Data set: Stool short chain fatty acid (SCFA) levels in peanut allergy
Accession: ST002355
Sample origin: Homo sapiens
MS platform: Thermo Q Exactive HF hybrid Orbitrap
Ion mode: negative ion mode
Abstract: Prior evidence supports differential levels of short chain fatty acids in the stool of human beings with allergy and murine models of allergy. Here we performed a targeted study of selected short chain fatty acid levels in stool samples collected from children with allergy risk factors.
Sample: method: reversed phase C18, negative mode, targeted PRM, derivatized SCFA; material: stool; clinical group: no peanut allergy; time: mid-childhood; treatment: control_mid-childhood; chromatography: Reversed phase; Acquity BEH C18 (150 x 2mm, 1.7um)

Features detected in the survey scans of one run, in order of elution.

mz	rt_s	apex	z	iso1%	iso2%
210.9835	517	8.9e3	-	-	-
158.0145	517	5.2e3	-	-	-
222.0520	517	1.8e4	-	-	-
323.9388	517	6.0e3	-	-	-
284.9324	517	5.4e3	-	-	-
369.9224	517	4.7e3	-	-	-
390.8752	518	1.2e4	-	-	-
280.9386	518	5.7e3	-	-	-
231.8713	518	4.7e3	-	-	-
169.0500	518	4.6e3	-	-	-
199.8988	518	8.1e3	-	-	-
166.9073	518	5.9e3	-	-	-
321.1924	518	5.5e3	-	-	-
198.9223	518	4.9e3	-	-	-
447.2221	518	1.8e4	-	-	-
455.0943	519	1.6e4	-	-	-
388.1037	519	8.7e3	-	-	-
254.9418	519	4.8e3	-	-	-
423.0835	519	2.6e4	1	20	34
310.1606	519	1.6e4	-	-	-
409.0677	519	8.9e3	-	-	-
483.9974	519	7.6e3	-	-	-
441.0784	519	7.6e3	-	-	-
485.9952	519	6.6e3	-	-	-
469.9816	519	4.9e3	-	-	-
436.0868	519	7.9e3	-	-	-
339.9122	520	8.7e3	-	-	-
411.8555	520	6.0e3	-	-	-
321.0668	520	4.9e3	-	-	-
463.8968	520	9.1e3	-	-	-
160.8413	520	5.3e3	-	-	-
174.9143	521	2.2e4	-	-	-
277.9069	521	5.3e3	-	-	-
307.1417	521	5.0e3	-	-	-
183.9127	521	5.1e3	-	-	-
289.8907	521	4.8e3	-	-	-
199.8991	521	9.6e3	-	-	-
355.8559	521	6.1e3	-	-	-
475.8607	521	6.0e3	-	-	-
492.8066	521	5.5e3	-	-	-
198.9223	521	4.7e3	-	-	-
277.9146	522	1.3e4	-	-	-
180.8126	522	5.2e3	-	-	-
366.8880	522	7.4e3	-	-	-
241.1326	522	7.0e3	-	-	-
209.8336	522	6.0e3	-	-	-
214.9485	522	5.8e3	-	-	-
456.8625	522	5.1e3	-	-	-
179.0345	522	5.3e3	-	-	-
283.9297	522	4.6e3	-	-	-
365.8898	523	7.2e3	-	-	-
301.9187	523	2.1e4	-	-	-
198.0930	523	1.9e4	-	-	-
154.9898	523	1.1e4	-	-	-
188.9072	523	4.9e3	-	-	-
380.9235	523	4.6e3	-	-	-
410.8788	524	4.8e3	-	-	-
181.0163	524	9.2e3	-	-	-
459.1646	524	5.9e3	-	-	-
173.9441	524	5.2e3	-	-	-
441.8934	524	5.2e3	-	-	-
243.0115	524	4.9e3	-	-	-
215.0097	525	2.4e4	-	-	-
229.8743	525	9.5e3	-	-	-
354.8963	525	6.4e3	-	-	-
160.8921	525	5.6e3	-	-	-
343.8942	525	4.7e3	-	-	-
205.0117	525	4.6e3	-	-	-
174.9146	525	2.2e4	-	-	-
190.8880	525	6.0e3	-	-	-
317.8927	525	5.9e3	-	-	-
224.8830	525	5.4e3	-	-	-
363.8765	526	5.5e3	-	-	-
363.8894	526	5.2e3	-	-	-
458.1441	526	5.6e3	-	-	-
280.9387	526	4.8e3	-	-	-
433.8376	526	5.1e3	-	-	-
168.0021	526	5.9e3	-	-	-
348.8598	526	5.0e3	-	-	-
207.9759	527	6.3e3	-	-	-
183.9127	527	6.2e3	-	-	-
355.1042	527	5.8e3	-	-	-
189.0529	527	4.8e3	-	-	-
236.9794	527	4.6e3	-	-	-
356.1121	527	1.4e4	-	-	-
350.9243	527	9.9e3	-	-	-
419.1081	527	7.6e3	-	-	-
207.9186	527	6.0e3	-	-	-
166.9073	527	5.1e3	-	-	-
157.9306	527	4.8e3	-	-	-
174.9956	528	1.9e4	-	-	-
235.9889	528	1.1e4	-	-	-
376.9045	528	9.5e3	-	-	-
236.0678	528	6.3e3	-	-	-
444.8920	528	5.8e3	-	-	-
290.9496	528	5.1e3	-	-	-
256.9375	528	5.0e3	-	-	-
248.8913	528	4.7e3	-	-	-
303.9325	528	4.6e3	-	-	-
293.8853	528	1.4e4	-	-	-
211.0974	528	1.0e4	-	-	-
215.0098	529	1.9e4	-	-	-
199.8992	529	8.3e3	-	-	-
227.9668	529	6.0e3	-	-	-
413.8900	529	1.2e4	-	-	-
366.8881	529	5.7e3	-	-	-
233.9668	529	6.5e3	-	-	-
272.9547	529	6.2e3	-	-	-
453.9273	529	5.1e3	-	-	-
216.9371	530	5.2e3	-	-	-
456.8626	530	5.1e3	-	-	-
333.1360	530	9.6e3	-	-	-
267.8733	530	8.4e3	-	-	-
256.9210	530	5.1e3	-	-	-
430.8620	530	7.6e3	-	-	-
300.9197	530	5.7e3	-	-	-
391.8976	530	5.3e3	-	-	-
194.9664	530	5.4e3	-	-	-
292.0946	531	6.3e3	-	-	-
352.8728	531	6.0e3	-	-	-
218.9703	531	5.9e3	-	-	-
330.8997	531	1.7e4	-	-	-
311.8524	531	4.6e3	-	-	-
170.8704	531	4.6e3	-	-	-
266.1517	531	1.1e4	-	-	-
460.8579	531	5.3e3	-	-	-
216.9666	531	5.1e3	-	-	-
328.0051	531	5.1e3	-	-	-
192.9708	531	4.7e3	-	-	-
472.1597	532	1.1e4	-	-	-
369.9475	532	5.7e3	-	-	-
492.8067	532	5.6e3	-	-	-
220.9129	532	4.6e3	-	-	-
174.9970	532	2.2e4	-	-	-
215.0098	532	1.6e4	-	-	-
235.9911	532	1.3e4	-	-	-
181.0163	532	1.0e4	-	-	-
320.8713	532	5.3e3	-	-	-
164.8968	532	5.0e3	-	-	-
354.8964	532	5.0e3	-	-	-
298.1568	532	1.4e4	-	-	-
365.1411	532	9.7e3	-	-	-
339.9120	532	8.1e3	-	-	-
243.0114	532	6.0e3	-	-	-
317.8928	532	5.6e3	-	-	-
171.0195	532	5.6e3	-	-	-
162.8385	532	4.9e3	-	-	-
292.8708	532	4.8e3	-	-	-
429.8604	533	1.0e4	-	-	-
249.9052	533	4.8e3	-	-	-
249.0307	533	4.8e3	-	-	-
242.8746	533	7.2e3	-	-	-
235.8601	533	8.9e3	-	-	-
327.8600	533	4.8e3	-	-	-
196.0249	533	4.7e3	-	-	-
261.8929	534	7.5e3	-	-	-
322.1415	535	8.8e3	-	-	-
222.9837	535	8.1e3	-	-	-
288.9151	535	5.3e3	-	-	-
464.1181	536	2.4e4	-	-	-
292.9094	536	1.2e4	-	-	-
196.9467	536	8.6e3	-	-	-
469.1100	536	7.6e3	-	-	-
219.9500	536	1.4e4	-	-	-
165.8937	536	1.4e4	-	-	-
159.1020	536	1.2e4	-	-	-
294.8856	536	1.0e4	-	-	-
296.8907	536	7.7e3	-	-	-
207.8777	536	6.2e3	-	-	-
271.9023	536	6.1e3	-	-	-
439.0964	536	5.8e3	-	-	-
280.9387	536	5.4e3	-	-	-
237.9078	536	4.8e3	-	-	-
437.0992	537	1.7e4	-	-	-
235.8621	537	1.4e4	-	-	-
324.1732	537	6.3e3	-	-	-
323.9009	537	5.7e3	-	-	-
298.8879	537	5.5e3	-	-	-
354.8972	537	4.9e3	-	-	-
248.8912	537	4.7e3	-	-	-
343.8942	537	4.7e3	-	-	-
377.2189	537	6.3e3	-	-	-
189.0529	537	5.7e3	-	-	-
295.8822	537	5.6e3	-	-	-
240.9031	537	4.8e3	-	-	-
188.8873	537	4.6e3	-	-	-
237.1110	538	2.7e4	-	-	-
180.9296	538	1.1e4	-	-	-
339.9124	538	9.3e3	-	-	-
401.8834	538	4.8e3	-	-	-
398.8873	538	9.0e3	-	-	-
265.9110	538	6.9e3	-	-	-
266.1151	538	6.0e3	-	-	-
460.8577	538	5.8e3	-	-	-
420.8605	538	4.8e3	-	-	-
287.9132	538	5.0e3	-	-	-
170.8704	538	4.7e3	-	-	-
305.0989	539	6.8e3	-	-	-
308.9076	539	4.8e3	-	-	-
221.9028	539	9.7e3	-	-	-
489.8305	539	5.6e3	-	-	-
176.8836	539	4.6e3	-	-	-
201.9059	540	8.4e3	-	-	-
216.9665	540	4.8e3	-	-	-
478.1301	540	5.2e3	-	-	-
423.8436	540	5.2e3	-	-	-
385.8806	540	4.6e3	-	-	-
289.8908	541	5.3e3	-	-	-
380.9235	541	5.2e3	-	-	-
194.9664	541	4.7e3	-	-	-
281.0033	541	9.3e3	-	-	-
223.9021	541	6.9e3	-	-	-
264.9097	541	6.8e3	-	-	-
367.1592	541	9.3e3	-	-	-
173.9441	541	5.8e3	-	-	-
339.9123	541	1.0e4	-	-	-
410.8788	541	4.6e3	-	-	-
297.9934	542	1.1e4	-	-	-
263.8898	542	6.8e3	-	-	-
171.0195	542	6.5e3	-	-	-
256.9375	542	5.4e3	-	-	-
329.8390	542	1.0e4	-	-	-
235.9945	542	6.5e3	-	-	-
198.9223	542	5.1e3	-	-	-
336.8567	542	4.6e3	-	-	-
268.0766	542	4.6e3	-	-	-
456.8627	542	6.9e3	-	-	-
388.8745	543	6.5e3	-	-	-
344.9796	543	1.7e4	-	-	-
190.8881	543	5.7e3	-	-	-
324.9432	543	4.9e3	-	-	-
363.8895	543	4.8e3	-	-	-
365.8899	543	8.5e3	-	-	-
386.8631	543	5.4e3	-	-	-
181.0501	543	4.8e3	-	-	-
468.8976	544	5.2e3	-	-	-
326.8550	544	4.8e3	-	-	-
387.1068	544	6.8e3	-	-	-
190.9469	545	1.5e4	-	-	-
369.8614	545	1.1e4	-	-	-
276.9227	545	5.0e3	-	-	-
214.0186	545	1.7e4	-	-	-
212.9108	545	6.0e3	-	-	-
166.9548	545	5.1e3	-	-	-
168.9197	545	4.8e3	-	-	-
392.8472	545	4.8e3	-	-	-
199.9211	545	4.7e3	-	-	-
312.1727	545	4.6e3	-	-	-
290.9497	545	4.6e3	-	-	-
401.1224	545	2.7e4	1	18	-
189.9208	545	1.5e4	-	-	-
171.0658	545	1.2e4	-	-	-
182.9212	545	1.1e4	-	-	-
301.9348	545	6.2e3	-	-	-
342.1776	545	6.0e3	-	-	-
352.8728	545	5.8e3	-	-	-
475.8607	545	5.7e3	-	-	-
358.8617	545	5.0e3	-	-	-
183.9127	545	4.8e3	-	-	-
444.8920	546	5.6e3	-	-	-
415.8675	546	5.0e3	-	-	-
416.8476	546	5.7e3	-	-	-
364.8786	546	4.8e3	-	-	-
470.1438	546	1.4e4	-	-	-
246.1579	547	8.1e3	-	-	-
291.1666	547	7.5e3	-	-	-
199.0021	547	5.8e3	-	-	-
280.9386	547	5.6e3	-	-	-
174.9156	547	1.2e4	-	-	-
342.0517	547	1.0e4	-	-	-
235.8637	547	7.2e3	-	-	-
180.9306	547	6.1e3	-	-	-
290.8740	547	5.4e3	-	-	-
168.0020	547	5.2e3	-	-	-
359.1543	547	7.4e3	-	-	-
164.0460	547	7.0e3	-	-	-
207.9186	547	6.3e3	-	-	-
344.0495	547	6.5e3	-	-	-
313.1486	547	6.5e3	-	-	-
334.8811	547	6.4e3	-	-	-
185.0063	547	5.0e3	-	-	-
243.1482	548	1.0e4	-	-	-
292.8709	548	5.2e3	-	-	-
174.9963	548	2.2e4	-	-	-
320.9042	548	1.0e4	-	-	-
280.1314	548	6.0e3	-	-	-
207.9839	548	5.6e3	-	-	-
278.9715	548	5.5e3	-	-	-
181.0156	548	1.1e4	-	-	-
197.9228	548	8.1e3	-	-	-
223.9021	548	7.2e3	-	-	-
307.1505	548	6.8e3	-	-	-
271.9024	548	5.8e3	-	-	-
151.0393	548	1.3e4	-	-	-
339.2005	548	1.0e4	-	-	-
199.8986	548	8.1e3	-	-	-
222.0520	548	6.2e3	-	-	-
267.8872	548	5.5e3	-	-	-
287.9132	548	5.3e3	-	-	-
249.0302	548	4.8e3	-	-	-
188.9072	548	4.6e3	-	-	-
386.8631	549	4.8e3	-	-	-
191.0710	549	7.2e3	-	-	-
174.9259	549	8.8e3	-	-	-
271.9249	549	6.9e3	-	-	-
298.8879	549	4.7e3	-	-	-
451.1149	550	9.1e3	-	-	-
420.8605	550	4.7e3	-	-	-
478.1338	550	9.8e3	-	-	-
387.8765	550	4.8e3	-	-	-
272.9446	550	4.7e3	-	-	-
160.9348	550	1.5e4	-	-	-
210.9298	550	4.6e3	-	-	-
186.9336	550	8.8e3	-	-	-
242.8755	550	8.1e3	-	-	-
421.8429	550	5.9e3	-	-	-
220.9129	550	5.6e3	-	-	-
332.9954	551	2.1e4	-	-	-
363.8701	551	7.8e3	-	-	-
227.0926	551	7.4e3	-	-	-
292.0945	551	6.1e3	-	-	-
249.9051	551	5.7e3	-	-	-
415.8674	551	4.6e3	-	-	-
320.8914	551	1.3e4	-	-	-
334.9932	551	1.3e4	-	-	-
392.8704	551	7.5e3	-	-	-
355.8559	551	5.3e3	-	-	-
282.1100	551	1.3e4	-	-	-
209.9212	551	7.5e3	-	-	-
308.9076	551	5.4e3	-	-	-
166.0140	551	5.3e3	-	-	-
237.1015	551	2.4e4	-	-	-
350.0976	551	9.3e3	-	-	-
449.0151	551	7.9e3	-	-	-
187.9340	551	6.6e3	-	-	-
256.9375	551	5.2e3	-	-	-
456.8797	551	4.6e3	-	-	-
304.0920	552	1.4e4	-	-	-
152.0346	552	8.7e3	-	-	-
233.9468	552	1.5e4	-	-	-
235.8614	552	1.4e4	-	-	-
294.9858	552	1.1e4	-	-	-
366.8881	552	7.2e3	-	-	-
277.9069	552	5.4e3	-	-	-
172.9820	552	5.3e3	-	-	-
261.8513	552	2.0e4	-	-	-
339.9123	552	1.0e4	-	-	-
459.1647	552	7.9e3	-	-	-
156.8946	552	5.3e3	-	-	-
207.9759	552	5.2e3	-	-	-
362.8764	553	2.1e4	-	-	-
322.8873	553	2.0e4	-	-	-
314.8745	553	1.6e4	-	-	-
185.9157	553	1.2e4	-	-	-
165.0187	553	1.0e4	-	-	-
343.0547	553	7.0e3	-	-	-
235.9902	553	1.5e4	-	-	-
372.0232	553	1.6e4	-	-	-
174.9968	554	2.5e4	-	-	-
456.0761	555	2.7e4	-	-	-
245.6901	555	2.4e4	-	-	-
346.0470	555	2.2e4	-	-	-
345.9023	556	2.5e4	-	-	-
180.8992	557	2.0e4	-	-	-
278.1188	557	2.3e4	-	-	-
181.9315	557	2.1e4	-	-	-
294.9856	558	1.3e4	-	-	-
219.9501	558	1.8e4	-	-	-
343.0432	558	1.5e4	-	-	-
226.1106	558	1.0e4	-	-	-
166.9260	558	6.9e3	-	-	-
327.9746	558	1.3e4	-	-	-
227.0926	558	6.7e3	-	-	-
168.0297	558	1.8e4	-	-	-
436.8779	558	1.6e4	-	-	-
398.8875	558	1.1e4	-	-	-
307.8566	558	1.1e4	-	-	-
232.9448	558	9.6e3	-	-	-
162.0190	558	8.8e3	-	-	-
339.9114	558	8.2e3	-	-	-
302.8997	559	1.9e4	-	-	-
266.9243	559	1.2e4	-	-	-
152.0346	559	9.5e3	-	-	-
200.9330	559	8.0e3	-	-	-
228.9942	559	7.0e3	-	-	-
304.0920	559	1.7e4	-	-	-
176.8168	559	1.3e4	-	-	-
300.1036	559	1.1e4	-	-	-
207.8777	559	6.4e3	-	-	-
157.9306	559	5.6e3	-	-	-
433.0943	559	5.1e3	-	-	-
250.1451	559	9.2e3	-	-	-
325.8628	559	7.2e3	-	-	-
173.9441	559	5.7e3	-	-	-
237.1013	560	2.1e4	-	-	-
282.1100	560	1.9e4	-	-	-
197.9399	560	9.7e3	-	-	-
277.8772	560	8.9e3	-	-	-
208.0726	560	8.0e3	-	-	-
165.0187	560	7.5e3	-	-	-
